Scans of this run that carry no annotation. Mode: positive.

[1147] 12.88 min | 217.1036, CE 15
m/z (Th),height
189.114,100
172.114,45
164.106,34
163.119,43
161.091,47
150.198,36
145.091,40
144.080,30
140.046,40
137.106,66
134.080,47
128.061,30
123.053,94
119.058,66
113.013,51

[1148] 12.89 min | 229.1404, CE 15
m/z (Th),height
229.141,45
201.133,74
191.129,84
189.140,74
187.117,61
170.090,58
169.064,55
158.101,64
151.070,48
149.074,84
146.098,100
128.077,93

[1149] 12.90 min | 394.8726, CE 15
m/z (Th),height
293.134,100
241.038,73
225.031,65
192.017,62
122.926,73

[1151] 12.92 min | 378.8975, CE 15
m/z (Th),height
372.921,100
361.001,51
357.066,38
356.882,36
334.951,38
331.906,36
293.171,43
293.059,73
291.818,42
290.229,55
288.018,97
273.712,56
267.872,47
264.949,45
244.723,40
243.879,45
239.903,58
237.161,55
214.832,51
214.126,38
201.175,74
194.171,53
187.840,36
170.132,53
162.207,44
152.140,39
147.095,38
106.024,37

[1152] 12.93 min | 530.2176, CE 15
m/z (Th),height
524.741,100
490.305,51
489.797,95
458.365,56
457.981,64
448.838,49
431.906,87
427.227,56
425.073,59
424.218,67
420.858,49
417.014,100
407.657,77
397.065,90
390.279,62
373.178,67
364.280,67
351.154,64
342.654,54
294.236,51
258.804,72
224.872,46
223.019,62
191.918,54
146.936,56
122.924,61
106.951,74
105.031,51

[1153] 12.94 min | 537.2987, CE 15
m/z (Th),height
531.453,46
504.026,73
481.447,77
455.107,100
454.859,38
452.887,62
424.710,69
420.917,44
416.028,88
403.784,81
369.334,38
359.198,35
335.387,44
332.125,54
326.963,62
312.952,69
289.127,69
283.048,42
281.052,88
249.985,73
234.807,60
225.060,62
221.081,69
211.009,44
201.006,77
191.970,54
122.925,35
106.953,56

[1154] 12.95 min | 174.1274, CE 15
m/z (Th),height
172.208,49
166.899,47
161.102,20
161.097,41
159.101,92
159.091,31
158.094,90
145.060,29
130.065,47
121.063,63
119.061,40
119.045,100
115.051,45

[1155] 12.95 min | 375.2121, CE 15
m/z (Th),height
362.201,49
353.813,41
347.392,56
331.304,46
318.181,34
317.262,100
275.180,37
257.137,85
255.229,37
245.116,63
233.057,54
231.793,37
164.992,66
159.103,56
107.084,56

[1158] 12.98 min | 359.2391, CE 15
m/z (Th),height
359.239,100
350.802,16
343.275,8
335.820,4
314.196,4
308.352,10
301.203,5
289.999,4
286.700,4
283.265,5
275.952,3
275.346,4
264.153,4
247.040,6
245.120,8
224.027,9
221.002,3
212.135,3
197.120,3
190.123,5
163.101,3
152.140,7
137.863,5

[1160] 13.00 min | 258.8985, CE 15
m/z (Th),height
240.171,20
232.128,28
215.153,19
213.078,21
201.113,25
198.222,48
190.100,100
168.198,45
162.066,21
145.089,20
135.094,33
118.053,64
111.054,25

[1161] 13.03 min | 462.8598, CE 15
m/z (Th),height
418.334,24
339.162,30
277.199,25
249.050,23
122.925,100
106.949,23

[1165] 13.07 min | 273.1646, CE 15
m/z (Th),height
273.164,100
238.992,29
230.137,25
215.128,23
215.087,51
201.112,19
201.094,29
196.113,32
187.097,18
182.915,19
180.083,51
123.093,32
122.924,40
121.076,19
110.059,36
107.063,53

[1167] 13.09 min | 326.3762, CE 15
m/z (Th),height
326.378,100
314.869,52
291.728,41
250.792,41
245.139,47
200.864,41
200.106,85
112.956,90

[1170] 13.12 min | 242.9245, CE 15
m/z (Th),height
222.844,13
206.143,11
199.123,15
187.219,22
186.932,21
183.130,13
178.161,20
175.090,10
174.101,21
174.085,13
172.111,12
170.084,36
169.087,24
165.115,13
163.117,25
161.084,13
159.092,13
148.087,28
134.027,24
132.083,18
124.087,100
120.083,14
114.025,11
107.060,24

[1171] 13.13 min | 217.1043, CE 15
m/z (Th),height
198.968,55
191.129,30
177.031,33
174.100,35
172.088,35
162.089,28
161.096,35
161.081,83
159.093,57
158.084,23
154.076,27
149.109,35
139.011,77
136.023,40
135.096,31
134.101,63
133.064,33
132.079,42
126.067,25
115.053,100
109.878,28
107.074,40
106.054,25
104.050,55

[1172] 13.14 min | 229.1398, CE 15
m/z (Th),height
229.139,61
213.117,50
211.092,26
191.089,29
189.108,21
176.084,21
175.109,39
173.961,22
173.107,47
173.067,24
169.066,26
148.086,100
131.061,24
122.070,44
109.075,82
102.039,39

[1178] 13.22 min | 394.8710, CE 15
m/z (Th),height
336.154,88
318.121,80
309.278,80
242.925,55
182.218,100
164.928,38
105.047,38

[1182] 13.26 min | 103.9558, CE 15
m/z (Th),height
103.599,59
103.128,49
103.071,100

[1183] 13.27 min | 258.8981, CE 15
m/z (Th),height
242.132,51
241.106,67
218.154,52
205.121,58
203.118,55
202.139,76
197.118,70
191.135,45
187.032,64
181.090,58
179.123,88
172.108,48
172.103,55
168.075,82
165.936,76
162.108,58
161.094,45
160.109,55
148.078,81
146.097,67
143.074,100
141.150,54
136.086,45
132.083,100
110.084,88

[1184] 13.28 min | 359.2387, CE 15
m/z (Th),height
359.239,100
354.817,3
346.875,3
331.170,3
309.268,4
286.889,2
260.212,2
243.925,2
242.848,11
240.079,2
238.810,2
237.114,3
237.108,3
176.010,2
160.113,2
150.098,2

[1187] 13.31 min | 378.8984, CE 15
m/z (Th),height
367.325,52
367.044,54
355.748,39
349.947,61
339.152,38
337.701,38
325.977,49
324.176,39
312.264,49
311.358,57
308.354,39
288.821,49
284.204,76
265.870,40
258.914,47
250.311,39
247.215,63
230.774,44
218.042,40
209.081,52
204.837,40
179.102,39
167.107,42
151.878,39
149.125,63
145.893,100
144.907,40
128.002,58

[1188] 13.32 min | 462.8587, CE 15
m/z (Th),height
459.881,9
432.197,9
431.217,14
424.444,14
399.289,7
383.131,7
377.951,22
373.847,14
367.713,10
344.409,10
339.062,12
335.027,15
277.211,12
261.141,22
260.901,10
258.190,10
242.925,9
226.946,9
190.911,8
184.849,8
174.936,9
158.965,8
142.113,10
140.881,11
124.921,17
123.051,7
122.924,100
106.951,76

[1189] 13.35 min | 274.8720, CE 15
m/z (Th),height
261.158,28
259.202,35
259.159,50
257.112,35
246.130,26
246.114,22
239.082,21
236.106,29
217.147,21
217.110,60
215.121,44
214.065,22
201.046,64
199.039,66
186.101,40
176.186,62
175.092,25
171.035,28
165.070,46
162.126,22
162.088,22
159.038,22
157.090,24
151.126,44
151.057,21
148.112,37
132.058,100
102.032,22

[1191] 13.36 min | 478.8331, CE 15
m/z (Th),height
458.165,12
441.295,33
422.201,11
420.246,15
385.914,20
371.162,38
371.149,12
369.169,9
366.971,10
342.856,12
313.062,9
311.106,12
303.147,13
260.902,12
216.919,24
216.833,11
205.960,15
192.912,12
190.914,13
190.909,39
174.089,12
158.965,15
140.067,10
126.920,16
124.926,11
122.924,100
118.088,8
108.948,7

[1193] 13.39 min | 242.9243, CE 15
m/z (Th),height
238.231,9
227.152,8
216.184,8
214.768,16
205.102,8
197.088,7
189.112,12
186.908,11
186.089,9
178.119,9
175.149,10
165.114,10
162.129,10
162.089,8
160.085,8
157.084,9
148.171,10
148.085,39
144.077,13
144.038,8
136.050,11
134.100,8
134.016,10
128.147,12
124.088,100
116.913,8
107.952,8
107.060,22

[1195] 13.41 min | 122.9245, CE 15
m/z (Th),height
120.888,100
117.066,45

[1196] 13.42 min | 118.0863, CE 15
m/z (Th),height
118.086,36
103.053,100

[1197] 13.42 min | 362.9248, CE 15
m/z (Th),height
346.784,53
311.104,44
295.951,41
273.799,44
247.821,60
244.868,37
242.837,54
240.824,44
238.868,74
236.818,42
225.006,42
223.213,58
220.814,49
217.859,60
211.845,46
206.837,48
198.942,44
197.892,41
164.879,100
162.940,79
156.891,38
144.910,46
142.903,37
141.903,37
139.888,36
136.880,48
124.103,60
100.993,37

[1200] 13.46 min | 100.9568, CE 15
m/z (Th),height
100.111,100

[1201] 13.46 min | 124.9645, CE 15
m/z (Th),height
122.430,100

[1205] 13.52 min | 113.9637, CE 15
m/z (Th),height
112.211,50
109.789,100
104.350,50
104.320,53
104.064,76

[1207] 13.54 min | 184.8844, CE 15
m/z (Th),height
150.913,41
144.092,25
143.995,41
143.919,47
112.021,25
104.958,33
102.957,39
101.951,100

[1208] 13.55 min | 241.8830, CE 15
m/z (Th),height
217.889,39
210.132,29
190.871,46
187.083,66
169.887,45
162.921,38
162.914,100
160.989,27
145.104,27
140.873,39
129.113,52
121.958,36
114.957,48
114.067,46
113.963,45

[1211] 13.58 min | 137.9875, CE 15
m/z (Th),height
128.928,100
123.079,65
119.095,50
111.998,60
109.043,56
106.085,97

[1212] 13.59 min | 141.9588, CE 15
m/z (Th),height
100.958,100

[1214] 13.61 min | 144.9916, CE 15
m/z (Th),height
121.973,100
103.955,62

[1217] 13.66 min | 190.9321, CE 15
m/z (Th),height
176.900,79
170.915,90
166.078,50
144.922,71
133.011,97
132.902,50
130.908,54
113.968,100
109.051,79
107.050,95
107.046,60
105.959,54

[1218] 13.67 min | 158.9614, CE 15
m/z (Th),height
138.392,100
116.975,41

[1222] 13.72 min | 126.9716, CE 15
m/z (Th),height
119.976,22
110.063,100
109.977,20
106.978,25

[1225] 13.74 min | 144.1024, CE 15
m/z (Th),height
138.387,100

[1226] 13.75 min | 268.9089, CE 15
m/z (Th),height
265.852,28
195.831,32
193.906,38
192.910,31
187.879,31
186.918,27
184.942,51
184.892,28
174.880,30
174.058,34
172.860,27
169.879,53
168.923,26
168.872,27
167.921,54
166.935,100
165.838,35
155.856,88
155.049,70
150.912,57
148.924,38
141.919,34
135.911,27
134.148,32
132.905,65
128.873,38
127.862,28
123.871,43

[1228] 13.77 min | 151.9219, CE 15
m/z (Th),height
140.003,25
130.984,20
122.140,24
122.123,47
113.965,100
111.037,28

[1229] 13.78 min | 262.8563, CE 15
m/z (Th),height
257.775,6
246.116,7
235.788,4
206.070,6
204.834,5
196.916,13
192.952,4
192.912,11
189.943,5
186.912,7
185.907,6
179.908,5
178.907,15
178.173,37
170.932,6
169.932,9
153.919,6
153.088,4
151.922,58
150.915,39
149.932,10
145.868,6
135.922,5
135.914,6
134.921,6
133.911,100
132.988,5
132.905,52

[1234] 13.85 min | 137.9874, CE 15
m/z (Th),height
134.897,93
134.065,93
125.110,100
124.079,67
122.833,63
120.923,63
120.148,56
118.063,80
114.004,73
111.954,87

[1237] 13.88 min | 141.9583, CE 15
m/z (Th),height
120.638,67
109.768,50
108.689,100

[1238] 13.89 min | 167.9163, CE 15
m/z (Th),height
160.519,45
141.038,100
130.969,33
112.959,43

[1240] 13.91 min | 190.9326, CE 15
m/z (Th),height
170.907,30
154.087,30
150.912,59
129.982,70
117.985,38
114.958,22
109.948,69
109.115,33
107.049,100
102.958,36

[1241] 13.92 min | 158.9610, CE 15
m/z (Th),height
128.060,100
120.974,96
113.964,54

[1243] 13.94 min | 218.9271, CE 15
m/z (Th),height
217.089,29
209.873,41
205.835,59
185.852,33
184.943,37
154.899,63
139.929,29
136.934,43
132.969,59
121.895,53
118.923,100

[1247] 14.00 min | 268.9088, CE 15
m/z (Th),height
263.157,13
250.864,13
220.885,17
217.925,27
212.873,15
209.933,13
206.821,13
191.936,16
186.943,14
185.000,20
184.949,19
184.943,13
182.951,24
180.918,13
174.900,15
169.925,24
169.865,13
166.933,14
150.918,13
150.913,24
149.907,30
145.915,16
144.862,18
142.873,15
141.920,13
133.910,20
132.905,78
117.844,100

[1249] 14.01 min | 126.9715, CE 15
m/z (Th),height
112.953,100

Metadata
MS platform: Waters SYNAPT G2-S
